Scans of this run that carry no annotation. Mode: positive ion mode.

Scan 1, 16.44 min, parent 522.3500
STRONG, >20%: [184.0727	104.1070]
MEDIUM, 5-20%: [522.3532	504.3427	185.0761]
WEAK, <5%: [505.3457	339.2888	311.2926	258.1089	105.1104	86.0967	86.0603]

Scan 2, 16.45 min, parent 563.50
STRONG, >20%: [563.5010	277.1362	123.1165	121.1012	109.1012	97.1013	95.0857	85.1014	83.0858	81.0702	71.0860	69.0704	57.0704]
MEDIUM, 5-20%: [67.0547]

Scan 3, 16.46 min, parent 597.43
STRONG, >20%: [597.4310]
WEAK, <5%: [437.3939	435.3792	317.2151	308.7112	308.2100	92.0460]

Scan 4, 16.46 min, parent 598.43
STRONG, >20%: [598.4356]
MEDIUM, 5-20%: [437.3920]
WEAK, <5%: [496.5442	435.3767	419.2817	286.2901	252.0159	116.0582	55.9944]

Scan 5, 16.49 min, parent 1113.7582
STRONG, >20%: [599.4462	538.3043	537.3011]
MEDIUM, 5-20%: [600.4499	597.4313]
WEAK, <5%: [598.4345]

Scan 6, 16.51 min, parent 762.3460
STRONG, >20%: [678.3716	677.3685]
MEDIUM, 5-20%: [591.5319	589.5168]
WEAK, <5%: [679.3742	599.4475	590.5204	537.3031	109.1010	97.1013	95.0857	81.0700]

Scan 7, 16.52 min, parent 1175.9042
STRONG, >20%: [600.4497	599.4464	597.4312]
MEDIUM, 5-20%: [598.4349]
WEAK, <5%: [601.4526]

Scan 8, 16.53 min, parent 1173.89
STRONG, >20%: [599.4458	598.4343	597.4309]
MEDIUM, 5-20%: [600.4492]

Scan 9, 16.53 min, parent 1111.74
STRONG, >20%: [599.4459	598.4347	597.4310	537.3010]
MEDIUM, 5-20%: [538.3046]

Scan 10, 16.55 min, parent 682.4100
STRONG, >20%: [599.4462	598.4345	597.4310]
WEAK, <5%: [680.3751]

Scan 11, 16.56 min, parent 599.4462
STRONG, >20%: [599.4461	597.4312]
WEAK, <5%: [437.3942]

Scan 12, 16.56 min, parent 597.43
STRONG, >20%: [597.4310]
WEAK, <5%: [435.3798	92.0469]

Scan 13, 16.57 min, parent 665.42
STRONG, >20%: [599.4462	598.4346	597.4310]
MEDIUM, 5-20%: [621.4272	165.0128	104.9923]
WEAK, <5%: [225.0335	135.0023	73.0288]

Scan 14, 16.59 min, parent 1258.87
STRONG, >20%: [599.4462	598.4351	597.4315]
MEDIUM, 5-20%: [600.4496]

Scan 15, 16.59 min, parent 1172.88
STRONG, >20%: [597.4310]
MEDIUM, 5-20%: [599.4454	598.4343]

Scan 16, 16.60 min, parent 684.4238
STRONG, >20%: [600.4497	599.4459	598.4348	597.4310]
WEAK, <5%: [601.4531]

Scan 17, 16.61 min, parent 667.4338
STRONG, >20%: [600.4498	599.4461	598.4351	597.4310]
MEDIUM, 5-20%: [621.4276]
WEAK, <5%: [622.4314	601.4525	165.0130	104.9922]

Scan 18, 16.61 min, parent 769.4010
STRONG, >20%: [600.4496	599.4457	598.4346	597.4308]
MEDIUM, 5-20%: [195.0020]
WEAK, <5%: [601.4521	578.5187]

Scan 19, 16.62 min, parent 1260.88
STRONG, >20%: [600.4500	599.4461	598.4349	597.4315]
WEAK, <5%: [601.4529]

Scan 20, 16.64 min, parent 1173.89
STRONG, >20%: [599.4454	598.4345	597.4312]
MEDIUM, 5-20%: [600.4493]

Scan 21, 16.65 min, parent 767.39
STRONG, >20%: [599.4459	598.4346	597.4310]
MEDIUM, 5-20%: [578.5214	577.5167	513.3015]
WEAK, <5%: [600.4480]

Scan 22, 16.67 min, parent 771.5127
STRONG, >20%: [600.4482	599.4435	195.0021]
MEDIUM, 5-20%: [601.4509	577.5165]
WEAK, <5%: [578.5203	196.0057	176.9913]

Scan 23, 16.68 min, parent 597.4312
STRONG, >20%: [597.4310]
WEAK, <5%: [514.3041	513.3013	435.3821]

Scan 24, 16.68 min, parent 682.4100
STRONG, >20%: [599.4459	598.4346	597.4310	513.3013]
MEDIUM, 5-20%: [514.3046]

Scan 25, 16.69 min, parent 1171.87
STRONG, >20%: [598.4345	597.4312]
MEDIUM, 5-20%: [599.4450	513.3015]
WEAK, <5%: [595.4171	510.2556]

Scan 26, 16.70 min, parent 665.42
STRONG, >20%: [599.4460	598.4344	597.4311	513.3013]
WEAK, <5%: [621.4266	514.3041	225.0343	165.0128	135.0025	104.9923	73.0288]

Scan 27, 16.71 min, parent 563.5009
STRONG, >20%: [563.4996	135.1166	123.1167	111.1167	109.1012	97.1014	95.0857	85.1014	83.0858	81.0702	71.0861	69.0704	67.0547	57.0705]

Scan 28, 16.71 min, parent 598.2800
STRONG, >20%: [514.3033	513.3013]
MEDIUM, 5-20%: [435.3792]
WEAK, <5%: [437.3935]

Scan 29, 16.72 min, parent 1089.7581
STRONG, >20%: [600.4492	599.4456	598.4345	597.4310	514.3045	513.3011]
WEAK, <5%: [515.3060]

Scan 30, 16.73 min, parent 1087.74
STRONG, >20%: [598.4346	597.4312	513.3013]
MEDIUM, 5-20%: [599.4459	514.3046]
WEAK, <5%: [510.2546]

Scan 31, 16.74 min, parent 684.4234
STRONG, >20%: [600.4500	599.4461	598.4346	597.4312	514.3049	513.3013]
MEDIUM, 5-20%: [515.3082]
WEAK, <5%: [601.4526]

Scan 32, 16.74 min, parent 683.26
STRONG, >20%: [599.4459	598.4346	597.4312	514.3048	513.3013]
WEAK, <5%: [600.4485]

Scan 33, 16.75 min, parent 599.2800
STRONG, >20%: [597.4311]
MEDIUM, 5-20%: [514.3029	513.3021]
WEAK, <5%: [435.3813]

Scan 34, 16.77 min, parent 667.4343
STRONG, >20%: [600.4495	599.4459	598.4340	597.4311	513.3013]
MEDIUM, 5-20%: [621.4286	514.3044]
WEAK, <5%: [622.4338	601.4526	165.0126	104.9921]

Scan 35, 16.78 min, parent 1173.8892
STRONG, >20%: [599.4454	598.4345	597.4311]
MEDIUM, 5-20%: [600.4493	513.3012]
WEAK, <5%: [514.3029]

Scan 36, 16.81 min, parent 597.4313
STRONG, >20%: [597.4309]
WEAK, <5%: [514.3035	513.3014	435.3777]

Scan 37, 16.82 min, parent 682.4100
STRONG, >20%: [599.4457	598.4344	597.4308	513.3011]
WEAK, <5%: [514.3056]

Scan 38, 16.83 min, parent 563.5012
STRONG, >20%: [563.5002	239.2356	123.1165	109.1011	97.1014	95.0857	85.1014	83.0858	81.0702	71.0859	69.0703	67.0547	57.0705]
MEDIUM, 5-20%: [111.1165]

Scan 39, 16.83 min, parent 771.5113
STRONG, >20%: [195.0021]
MEDIUM, 5-20%: [600.4460	599.4406	577.5168]
WEAK, <5%: [601.4515	578.5200	196.0062]

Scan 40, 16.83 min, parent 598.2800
STRONG, >20%: [513.2996	435.3800]
MEDIUM, 5-20%: [596.4167	514.3053]

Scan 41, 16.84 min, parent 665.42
STRONG, >20%: [599.4457	598.4348	597.4308]
MEDIUM, 5-20%: [513.3009	73.0288]
WEAK, <5%: [621.4261	619.4111	225.0334	165.0129	135.0026	107.9670	104.9925	59.0499]

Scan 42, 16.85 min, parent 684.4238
STRONG, >20%: [600.4500	599.4461	598.4346	597.4310]
MEDIUM, 5-20%: [513.3010]
WEAK, <5%: [601.4525	514.3044	107.9668]

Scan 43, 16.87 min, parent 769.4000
STRONG, >20%: [600.4504	599.4459	598.4341	597.4307	195.0022]
MEDIUM, 5-20%: [578.5229	577.5140	513.3011]
WEAK, <5%: [601.4539	579.5236	575.4977	514.3043	277.9207	107.9667]

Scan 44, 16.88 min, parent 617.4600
STRONG, >20%: [617.4572	277.9208	107.9668]
MEDIUM, 5-20%: [615.4434	362.8981	192.9438]
WEAK, <5%: [97.1012	95.0856	69.0703]

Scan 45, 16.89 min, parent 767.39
STRONG, >20%: [599.4459	598.4355	597.4312	578.5192	577.5165]
MEDIUM, 5-20%: [600.4493	579.5242	513.3014]
WEAK, <5%: [593.5338	514.3013	239.2358	107.9667	95.0856	83.0859]

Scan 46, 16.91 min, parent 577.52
STRONG, >20%: [379.3916	137.1320	125.1322	123.1166	111.1167	109.1011	97.1013	95.0857	83.0858	81.0702	71.0860	69.0704	57.0705]
MEDIUM, 5-20%: [85.1015]

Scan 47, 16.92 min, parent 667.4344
STRONG, >20%: [600.4498	599.4460	598.4332	597.4310]
MEDIUM, 5-20%: [621.4273	513.3015]
WEAK, <5%: [622.4295	607.2518	514.3053	107.9666]

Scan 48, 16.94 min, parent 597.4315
STRONG, >20%: [597.4309]
MEDIUM, 5-20%: [513.3016]
WEAK, <5%: [595.4171	514.3060	435.3794]

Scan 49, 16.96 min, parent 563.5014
STRONG, >20%: [563.4993	239.2359	137.1319	135.1166	123.1167	109.1011	97.1013	95.0856	85.1013	83.0859	81.0702	71.0860	69.0704	57.0705]

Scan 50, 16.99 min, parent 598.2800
STRONG, >20%: [514.3048	513.3014]
WEAK, <5%: [596.4195]

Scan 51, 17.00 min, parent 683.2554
STRONG, >20%: [514.3048	513.3015]
MEDIUM, 5-20%: [599.4465	597.4312]
WEAK, <5%: [598.4343	515.3072	265.2518]

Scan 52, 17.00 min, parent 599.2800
STRONG, >20%: [597.4312	514.3049	513.3015]
MEDIUM, 5-20%: [515.3068]

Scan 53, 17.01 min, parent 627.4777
STRONG, >20%: [627.4799	625.4644]
MEDIUM, 5-20%: [625.3088]
WEAK, <5%: [514.3070	513.3026	463.4104	355.0668	133.0862	117.0909	92.0465	89.0603	85.1016	71.0862	59.0499]

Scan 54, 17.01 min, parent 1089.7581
STRONG, >20%: [514.3048	513.3016]
MEDIUM, 5-20%: [599.4461	598.4349	597.4311	515.3071]
WEAK, <5%: [600.4498]

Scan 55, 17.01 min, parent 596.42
STRONG, >20%: [513.3011]
MEDIUM, 5-20%: [596.4182]

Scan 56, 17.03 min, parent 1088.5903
STRONG, >20%: [514.3045	513.3013]
MEDIUM, 5-20%: [599.4459	598.4347	597.4310]

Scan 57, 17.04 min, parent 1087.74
STRONG, >20%: [513.3011]
MEDIUM, 5-20%: [597.4306	514.3044]
WEAK, <5%: [599.4464	598.4346	595.4155]

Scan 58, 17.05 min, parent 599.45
STRONG, >20%: [599.4463	514.3046	513.3012]
MEDIUM, 5-20%: [597.4310	515.3076]

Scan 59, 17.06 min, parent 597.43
STRONG, >20%: [597.4308	514.3046	513.3012]
MEDIUM, 5-20%: [595.4152]

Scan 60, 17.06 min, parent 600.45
STRONG, >20%: [600.4500	598.4348	515.3074	514.3047	513.3013]
WEAK, <5%: [516.3080]

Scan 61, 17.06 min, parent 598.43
STRONG, >20%: [514.3047	513.3011]
MEDIUM, 5-20%: [598.4352]
WEAK, <5%: [596.4196	515.3083]

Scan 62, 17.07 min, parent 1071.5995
STRONG, >20%: [535.2832	514.3046	513.3011]
MEDIUM, 5-20%: [536.2863	299.0699	259.0775]
WEAK, <5%: [281.0594]

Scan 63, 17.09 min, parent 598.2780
STRONG, >20%: [514.3046	513.3013]
WEAK, <5%: [596.4177]

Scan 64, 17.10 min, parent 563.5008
STRONG, >20%: [563.4991	135.1167	123.1164	109.1012	97.1015	95.0857	85.1014	83.0858	81.0702	71.0860	69.0704	67.0548	57.0705]
MEDIUM, 5-20%: [239.2360]

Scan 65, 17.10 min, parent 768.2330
STRONG, >20%: [514.3047	513.3011]
MEDIUM, 5-20%: [599.4473	578.5194	577.5156]
WEAK, <5%: [597.4308	515.3079	195.0026]

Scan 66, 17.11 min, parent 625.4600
STRONG, >20%: [625.4635]
WEAK, <5%: [514.3077	513.3066	463.4091	107.9668	92.0463	89.0599	71.0862	59.0497	57.0706]

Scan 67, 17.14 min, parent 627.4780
STRONG, >20%: [627.4780	625.4630]
WEAK, <5%: [625.3155	107.9670	92.0394	89.0600]

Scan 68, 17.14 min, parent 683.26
STRONG, >20%: [599.4464	514.3046	513.3012]
MEDIUM, 5-20%: [597.4311]
WEAK, <5%: [598.4338	515.3087]

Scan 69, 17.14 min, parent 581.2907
STRONG, >20%: [514.3046	513.3012]
WEAK, <5%: [97.1012	83.0858]

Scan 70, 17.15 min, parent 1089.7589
STRONG, >20%: [599.4463	514.3047	513.3013]
MEDIUM, 5-20%: [600.4498	598.4357	597.4305]
WEAK, <5%: [515.3098]

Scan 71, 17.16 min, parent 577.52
STRONG, >20%: [379.3916	137.1320	125.1322	123.1166	111.1168	109.1012	97.1013	95.0857	83.0858	81.0702	71.0860	69.0704	57.0705]
MEDIUM, 5-20%: [85.1014]

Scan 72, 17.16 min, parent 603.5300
STRONG, >20%: [601.4541	423.4173	407.4224	405.4068	135.1164	125.1322	123.1166	111.1167	109.1011	97.1013	95.0857	83.0858	81.0701	69.0703]

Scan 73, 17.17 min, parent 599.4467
STRONG, >20%: [599.4461	513.3011]
MEDIUM, 5-20%: [597.4304	514.3046]
WEAK, <5%: [515.3068	107.9669]

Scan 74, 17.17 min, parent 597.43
STRONG, >20%: [597.4307	513.3011]
MEDIUM, 5-20%: [595.4147	514.3043]
WEAK, <5%: [529.2978]

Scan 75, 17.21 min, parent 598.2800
STRONG, >20%: [514.3047	513.3013]
MEDIUM, 5-20%: [596.4206]
WEAK, <5%: [529.2949	437.3946]

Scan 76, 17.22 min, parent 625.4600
STRONG, >20%: [625.4630]
WEAK, <5%: [623.4470	540.3246	539.3183	463.4088	369.7906	284.8125	107.9667	89.0600	59.0497]

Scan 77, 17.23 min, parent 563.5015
STRONG, >20%: [563.4995	135.1165	123.1166	109.1012	97.1013	95.0857	85.1015	83.0859	81.0703	71.0860	69.0704	57.0706]
MEDIUM, 5-20%: [239.2366	121.1008]

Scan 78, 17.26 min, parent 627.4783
STRONG, >20%: [627.4780	625.4625]
WEAK, <5%: [625.3102	541.3240	540.3210	355.0685	354.8429	269.8655	107.9667]

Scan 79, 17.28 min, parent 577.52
STRONG, >20%: [379.3916	137.1320	125.1322	123.1166	111.1167	109.1011	97.1013	95.0857	83.0858	81.0702	71.0860	69.0704	57.0705]
MEDIUM, 5-20%: [85.1014]

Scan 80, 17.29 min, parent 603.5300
STRONG, >20%: [601.4544	423.4179	407.4225	405.4069	125.1323	123.1166	111.1168	109.1011	97.1013	95.0857	83.0858	81.0702	69.0704	57.0705]

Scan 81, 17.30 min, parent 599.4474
STRONG, >20%: [599.4462]
MEDIUM, 5-20%: [597.4316	513.3011]
WEAK, <5%: [540.3204	539.3199	515.3061	514.3042	107.9668]

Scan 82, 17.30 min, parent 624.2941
STRONG, >20%: [540.3201	539.3167]
WEAK, <5%: [541.3229]

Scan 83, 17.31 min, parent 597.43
STRONG, >20%: [597.4307	513.3010]
MEDIUM, 5-20%: [595.4153	539.3169	514.3040]
WEAK, <5%: [540.3190	529.3026	511.2600	510.2552	449.2009	435.3799	89.0600]

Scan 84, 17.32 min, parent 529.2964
STRONG, >20%: [529.2960]
MEDIUM, 5-20%: [527.2810	107.9668]
WEAK, <5%: [527.3889	512.4384	277.9209	192.9434	95.0862	89.0599	59.0611]

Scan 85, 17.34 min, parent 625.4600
STRONG, >20%: [625.4626	540.3198	539.3165]
MEDIUM, 5-20%: [541.3218]

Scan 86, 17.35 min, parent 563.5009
STRONG, >20%: [563.4993	239.2361	135.1164	123.1166	121.1008	109.1011	97.1012	95.0857	85.1014	83.0858	81.0701	71.0860	69.0704	57.0705]

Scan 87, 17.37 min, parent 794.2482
STRONG, >20%: [603.5320	540.3204	539.3168	198.9736]
MEDIUM, 5-20%: [605.5396	604.5360]
WEAK, <5%: [627.4796	625.4598	541.3207	339.2878	311.2930	265.2509	95.0857	92.0395]

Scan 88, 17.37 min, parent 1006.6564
STRONG, >20%: [653.2551	636.2506	635.2469	599.3189	543.2571	539.3182	487.1942	471.2360	469.1835	445.2293	415.1730	377.1946	321.1314	259.1683]

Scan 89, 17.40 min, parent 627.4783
STRONG, >20%: [627.4777	625.4627]
WEAK, <5%: [625.3130	542.3257	541.3226	540.3205	355.0678	354.8430	223.0622	133.0855	107.9670]

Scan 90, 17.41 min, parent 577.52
STRONG, >20%: [379.3914	137.1320	125.1322	123.1166	111.1167	109.1011	97.1013	95.0857	83.0858	81.0702	71.0860	69.0704	57.0705]
MEDIUM, 5-20%: [85.1014]

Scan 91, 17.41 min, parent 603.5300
STRONG, >20%: [601.4555	407.4230	137.1320	125.1322	123.1166	111.1168	109.1012	97.1013	95.0857	83.0858	81.0702	69.0704	67.0547	57.0705]

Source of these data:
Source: Nostoc punctiforme
MS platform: Q Exactive
Preparation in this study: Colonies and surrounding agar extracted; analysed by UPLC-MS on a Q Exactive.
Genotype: wild type
Extract: colony and surrounding agar
Strain: ATCC 29133 (PCC 73102)
Data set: Nostoc punctiforme ATCC 29133
